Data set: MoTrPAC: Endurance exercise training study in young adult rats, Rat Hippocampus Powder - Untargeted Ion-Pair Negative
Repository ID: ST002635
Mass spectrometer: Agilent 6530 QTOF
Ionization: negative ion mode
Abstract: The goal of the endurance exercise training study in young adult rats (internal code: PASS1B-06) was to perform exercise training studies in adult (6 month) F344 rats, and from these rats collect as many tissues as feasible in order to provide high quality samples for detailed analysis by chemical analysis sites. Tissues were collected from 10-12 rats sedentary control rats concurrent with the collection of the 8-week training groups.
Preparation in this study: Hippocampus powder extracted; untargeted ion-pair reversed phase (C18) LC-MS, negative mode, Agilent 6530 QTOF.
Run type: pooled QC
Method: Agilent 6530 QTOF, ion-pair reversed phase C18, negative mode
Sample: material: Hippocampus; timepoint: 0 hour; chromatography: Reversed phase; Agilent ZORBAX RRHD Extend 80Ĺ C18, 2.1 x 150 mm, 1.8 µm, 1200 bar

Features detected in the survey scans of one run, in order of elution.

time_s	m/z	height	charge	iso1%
405	570.954	1.7e3	-	-
405	672.944	1.6e3	-	-
405	341.005	1.5e3	-	-
405	872.951	1.5e3	-	-
405	1037.934	1.4e3	-	-
405	768.960	1.3e3	-	-
405	592.939	1.2e3	-	-
405	570.282	1.1e3	-	-
405	398.940	1.1e3	-	-
406	866.938	1.8e3	-	-
406	386.986	1.7e3	-	-
406	484.960	1.6e3	-	-
406	654.115	1.4e3	-	-
406	401.025	1.3e3	-	-
407	485.017	2.0e3	-	-
407	1051.949	1.5e3	-	-
407	1060.936	1.2e3	-	-
408	389.098	2.7e3	-	-
408	482.102	2.4e3	-	-
408	1038.094	2.2e3	-	-
408	1076.039	1.5e3	-	-
409	1173.164	4.7e3	1	89
409	1023.131	4.7e3	-	-
409	995.134	3.7e3	1	61
409	516.040	3.7e3	-	-
409	1121.111	3.4e3	-	-
409	792.044	2.9e3	-	-
409	851.119	2.8e3	-	-
409	1196.152	2.7e3	-	-
409	1189.132	2.5e3	1	58
409	770.061	2.2e3	-	-
409	949.095	2.0e3	-	-
409	620.031	2.0e3	-	-
409	454.089	1.8e3	-	-
409	679.107	1.4e3	-	-
409	635.997	1.3e3	-	-
410	1158.203	4.7e3	-	-
410	1170.161	3.8e3	1	42
410	1099.125	2.7e3	1	69
410	921.098	2.4e3	-	-
410	300.049	1.8e3	-	-
410	1192.142	1.8e3	-	-
410	863.077	1.7e3	-	-
410	580.121	1.7e3	-	-
410	1189.757	1.6e3	1	82
410	847.100	1.2e3	-	-
411	905.132	4.3e3	1	37
411	986.188	4.2e3	1	41
411	755.102	3.8e3	-	-
411	1130.202	3.4e3	1	47
411	1114.237	3.4e3	1	68
411	1183.263	2.3e3	-	-
411	1056.172	1.9e3	-	-
411	1152.742	1.8e3	-	-
411	325.992	1.6e3	-	-
411	254.078	1.4e3	-	-
411	738.041	1.4e3	-	-
411	1178.768	1.4e3	2	110
411	609.137	1.3e3	-	-
411	1168.159	1.1e3	-	-
411	999.919	1.0e3	-	-
412	1159.790	3.6e3	1	104
412	1170.782	3.0e3	2	125
412	1073.783	2.9e3	2	104
412	498.103	2.6e3	-	-
412	841.094	2.5e3	1	55
412	1122.770	2.4e3	2	79
412	143.047	2.1e3	-	-
412	1161.285	2.1e3	2	78
412	1103.747	1.9e3	2	75
412	1133.760	1.9e3	1	80
412	666.078	1.8e3	-	-
412	739.041	1.7e3	-	-
412	1092.256	1.7e3	2	83
412	288.067	1.5e3	-	-
412	508.101	1.5e3	-	-
412	128.036	1.4e3	-	-
412	735.055	1.2e3	-	-
412	160.008	1.1e3	-	-
412	135.031	1.1e3	-	-
413	406.002	3.9e3	1	30
413	166.018	3.9e3	-	-
413	749.089	3.4e3	-	-
413	1037.198	3.3e3	1	43
413	895.171	2.2e3	-	-
413	1085.273	2.0e3	2	88
413	741.039	1.7e3	-	-
413	920.243	1.7e3	-	-
413	1096.124	1.6e3	-	-
413	1144.752	1.3e3	-	-
413	1114.736	1.1e3	2	208
413	837.166	1.1e3	-	-
414	1040.202	3.5e3	1	49
414	1000.143	3.1e3	-	-
414	191.021	2.3e3	-	-
414	1059.177	1.9e3	-	-
414	1140.769	1.4e3	1	105
414	691.062	1.2e3	-	-
414	1096.269	1.1e3	-	-
414	1135.125	1.1e3	-	-
415	747.133	4.7e3	1	28
415	941.130	4.1e3	1	36
415	612.065	3.3e3	-	-
415	1098.179	3.1e3	-	-
415	936.199	2.3e3	-	-
415	1070.180	2.3e3	1	40
415	667.079	1.9e3	-	-
415	1054.215	1.7e3	-	-
415	1188.190	1.7e3	-	-
415	963.112	1.7e3	-	-
415	667.126	1.5e3	-	-
415	942.129	1.5e3	1	88
415	1064.181	1.5e3	-	-
415	805.141	1.2e3	-	-
416	329.062	3.0e3	-	-
416	957.096	1.8e3	-	-
416	473.990	1.5e3	-	-
416	853.078	1.4e3	-	-
416	935.112	1.3e3	-	-
416	740.028	1.3e3	-	-
417	867.093	4.4e3	1	38
417	730.112	3.0e3	1	38
417	1092.170	2.8e3	1	51
417	316.098	2.5e3	-	-
417	1114.151	2.1e3	1	57
417	813.976	1.5e3	-	-
417	1132.120	1.5e3	1	89
417	628.032	1.5e3	-	-
417	1009.064	1.4e3	-	-
418	1031.988	4.3e3	-	-
418	568.010	3.8e3	-	-
418	456.019	3.4e3	1	22
418	210.911	3.0e3	-	-
418	538.026	2.9e3	-	-
418	785.085	2.7e3	-	-
418	753.181	2.3e3	-	-
418	680.002	2.3e3	-	-
418	634.047	2.3e3	-	-
418	629.115	2.2e3	-	-
418	875.090	2.1e3	-	-
418	746.039	2.1e3	-	-
418	288.120	1.9e3	-	-
418	979.086	1.8e3	-	-
418	883.084	1.5e3	-	-
418	1113.068	1.5e3	-	-
418	484.912	1.5e3	-	-
418	995.051	1.4e3	-	-
418	360.086	1.4e3	-	-
418	420.069	1.4e3	-	-
418	861.077	1.2e3	-	-
418	1040.040	1.2e3	-	-
418	596.903	1.1e3	-	-
418	1127.083	1.0e3	-	-
419	446.098	3.8e3	-	-
419	903.092	3.7e3	1	34
419	1015.089	3.6e3	1	31
419	1031.050	2.4e3	-	-
419	701.985	2.4e3	-	-
419	1001.068	2.2e3	1	56
419	865.161	2.1e3	-	-
419	708.002	2.0e3	-	-
419	791.098	2.0e3	-	-
419	1075.109	1.8e3	-	-
419	222.977	1.8e3	-	-
419	607.963	1.7e3	-	-
419	889.076	1.6e3	1	42
419	1143.045	1.5e3	-	-
419	356.952	1.5e3	-	-
419	1129.023	1.5e3	-	-
419	611.144	1.5e3	-	-
419	378.936	1.4e3	-	-
419	1099.183	1.4e3	-	-
419	1165.023	1.4e3	-	-
419	486.046	1.3e3	-	-
419	919.059	1.3e3	-	-
419	304.982	1.2e3	-	-
419	933.933	1.1e3	-	-
419	1173.077	1.1e3	-	-
419	361.998	1.1e3	-	-
420	229.012	4.8e3	-	-
420	110.986	3.2e3	-	-
420	589.994	3.0e3	-	-
420	419.071	2.5e3	-	-
420	672.003	2.4e3	-	-
420	819.996	2.2e3	-	-
420	596.009	1.9e3	-	-
420	887.145	1.7e3	-	-
420	1037.072	1.5e3	-	-
420	692.053	1.4e3	-	-
420	1149.066	1.4e3	-	-
420	665.986	1.4e3	-	-
420	650.017	1.3e3	-	-
420	1091.069	1.2e3	-	-
420	880.014	1.2e3	-	-
420	350.041	1.2e3	-	-
420	618.885	1.2e3	-	-
420	1067.914	1.1e3	-	-
421	558.078	4.5e3	-	-
421	805.978	2.6e3	-	-
421	178.885	2.1e3	-	-
421	560.009	1.9e3	-	-
421	244.960	1.7e3	-	-
421	841.976	1.6e3	-	-
421	799.962	1.6e3	-	-
421	1037.932	1.5e3	-	-
421	350.109	1.5e3	-	-
421	835.957	1.4e3	-	-
421	1135.043	1.3e3	-	-
421	807.063	1.3e3	-	-
421	476.912	1.1e3	-	-
422	96.970	2.4e3	-	-
422	490.931	2.0e3	-	-
422	723.968	1.4e3	-	-
422	957.971	1.3e3	-	-
422	939.955	1.3e3	-	-
422	790.030	1.3e3	-	-
422	1023.054	1.1e3	-	-
423	550.112	2.9e3	-	-
423	496.960	1.3e3	-	-
423	512.912	1.1e3	-	-
423	687.970	1.1e3	-	-
424	1051.948	2.4e3	-	-
424	474.983	1.4e3	-	-
427	672.260	1.7e3	-	-
427	1028.030	1.2e3	-	-
428	914.101	2.8e3	1	29
428	930.055	2.7e3	1	39
428	328.938	2.2e3	-	-
428	916.035	1.5e3	-	-
428	459.030	1.4e3	-	-
428	341.005	1.4e3	-	-
428	991.164	1.3e3	-	-
428	928.119	1.2e3	-	-
428	1050.011	1.2e3	-	-
429	894.051	3.0e3	-	-
429	818.057	2.0e3	-	-
429	856.101	1.9e3	-	-
429	652.046	1.8e3	-	-
429	1086.135	1.7e3	-	-
429	804.046	1.4e3	-	-
429	655.995	1.3e3	-	-
429	880.033	1.2e3	-	-
430	906.135	4.2e3	1	40
430	468.130	2.8e3	-	-
430	832.101	2.2e3	1	28
430	563.037	1.6e3	-	-
430	864.123	1.3e3	-	-
430	1071.634	1.2e3	2	83
430	951.601	1.2e3	-	-
430	1131.235	1.1e3	-	-
430	730.086	1.1e3	-	-
431	638.024	3.7e3	-	-
431	1012.631	2.9e3	2	84
431	812.044	1.7e3	-	-
431	408.012	1.5e3	-	-
431	721.060	1.4e3	-	-
431	802.024	1.4e3	-	-
431	809.153	1.4e3	-	-
431	798.029	1.3e3	-	-
431	1023.622	1.3e3	-	-
432	698.078	4.4e3	1	31
432	982.151	2.7e3	1	32
432	820.091	2.4e3	1	35
432	954.616	1.9e3	2	74
432	1138.625	1.2e3	2	80
432	319.044	1.1e3	-	-
433	601.078	3.8e3	2	38
433	763.033	3.6e3	-	-
433	1015.638	3.4e3	2	86
433	726.041	2.3e3	-	-
433	1064.625	2.1e3	2	93
433	722.058	2.1e3	-	-
433	196.029	1.8e3	-	-
433	718.020	1.1e3	-	-
433	971.190	1.0e3	-	-
434	576.031	4.1e3	-	-
434	612.068	2.2e3	2	45
434	826.107	1.7e3	1	51
434	982.024	1.3e3	-	-
434	772.098	1.2e3	-	-
435	952.137	2.0e3	1	41
435	766.085	1.9e3	-	-
435	603.049	1.5e3	-	-
435	829.080	1.2e3	-	-
435	902.091	1.1e3	-	-
436	1141.104	1.1e3	-	-
437	1105.107	2.5e3	1	42
437	692.113	2.0e3	-	-
437	381.007	1.1e3	-	-
437	823.627	1.1e3	-	-
438	259.023	4.0e3	-	-
438	1029.114	2.4e3	-	-
438	566.104	1.8e3	-	-
438	1042.084	1.2e3	-	-
439	645.097	4.3e3	1	27
439	322.045	4.1e3	-	-
439	1023.102	2.4e3	-	-
439	1127.094	1.9e3	1	39
439	420.016	1.8e3	-	-
439	1064.066	1.5e3	-	-
439	508.032	1.4e3	-	-
439	629.129	1.4e3	-	-
439	960.081	1.3e3	-	-
439	404.046	1.1e3	-	-
440	61.990	3.5e3	-	-
440	519.052	2.9e3	-	-
440	604.055	2.4e3	1	34
440	667.078	1.7e3	-	-
440	966.097	1.4e3	-	-
441	421.969	1.1e3	-	-
442	580.985	1.6e3	-	-
442	523.996	1.1e3	-	-
443	520.996	1.5e3	-	-
443	426.030	1.5e3	-	-
443	381.010	1.2e3	-	-
443	602.997	1.2e3	-	-
444	463.011	1.7e3	-	-
444	59.015	1.6e3	-	-
444	131.944	1.5e3	-	-
444	587.001	1.4e3	-	-
444	480.983	1.4e3	-	-
444	171.987	1.0e3	-	-
445	498.981	1.7e3	-	-
446	572.986	1.0e3	-	-
447	914.102	1.3e3	-	-
448	1052.947	1.1e3	-	-
449	459.030	2.4e3	-	-
449	552.064	1.6e3	-	-
449	465.001	1.5e3	-	-
449	1008.012	1.3e3	1	44
450	103.004	3.2e3	-	-
450	481.002	2.9e3	-	-
450	1024.007	2.6e3	1	42
450	590.998	1.6e3	-	-
450	281.081	1.4e3	-	-
450	711.033	1.2e3	-	-
450	574.047	1.2e3	-	-
451	350.110	2.2e3	-	-
451	606.995	2.2e3	-	-
451	87.010	1.5e3	-	-
452	229.012	2.6e3	-	-
452	115.922	1.1e3	-	-
453	580.127	2.1e3	-	-
454	490.995	1.3e3	-	-
454	474.965	1.1e3	-	-
455	116.929	3.7e3	-	-
455	187.981	1.6e3	-	-
455	466.987	1.2e3	-	-
456	511.023	1.9e3	-	-
456	473.028	1.2e3	-	-
456	497.006	1.1e3	-	-
457	374.993	1.2e3	-	-
457	572.992	1.2e3	-	-
458	221.030	1.3e3	-	-
459	505.001	1.8e3	-	-
459	119.947	1.6e3	-	-
459	454.173	1.0e3	-	-
460	214.181	2.2e3	-	-
460	587.005	1.7e3	-	-
460	480.990	1.6e3	-	-
460	132.924	1.5e3	-	-
460	579.007	1.4e3	-	-
460	498.985	1.1e3	-	-
461	130.944	4.0e3	-	-
461	400.079	2.5e3	-	-
461	704.118	2.0e3	-	-
461	1037.927	2.0e3	1	36
461	482.081	1.9e3	-	-
461	602.997	1.8e3	-	-
461	303.032	1.7e3	-	-
461	423.000	1.6e3	-	-
461	498.053	1.3e3	-	-
461	608.117	1.3e3	-	-
461	580.988	1.3e3	-	-
461	1062.022	1.2e3	-	-
461	542.982	1.0e3	-	-
462	325.014	3.7e3	-	-
462	607.025	2.5e3	-	-
462	660.109	2.5e3	1	35
462	520.996	2.3e3	-	-
462	682.137	1.1e3	-	-
462	476.068	1.0e3	-	-
463	489.036	2.8e3	-	-
463	438.993	2.5e3	-	-
463	527.004	1.9e3	-	-
463	578.194	1.2e3	-	-
463	584.995	1.1e3	-	-
463	889.036	1.1e3	-	-
463	469.025	1.1e3	-	-
463	920.137	1.1e3	-	-
463	682.087	1.0e3	-	-
464	541.035	2.7e3	-	-
464	363.008	2.4e3	-	-
464	585.047	2.4e3	-	-
464	527.012	2.0e3	-	-
464	489.040	1.6e3	-	-
464	982.016	1.6e3	-	-
464	358.945	1.3e3	-	-
465	639.130	1.5e3	-	-
465	733.016	1.3e3	-	-
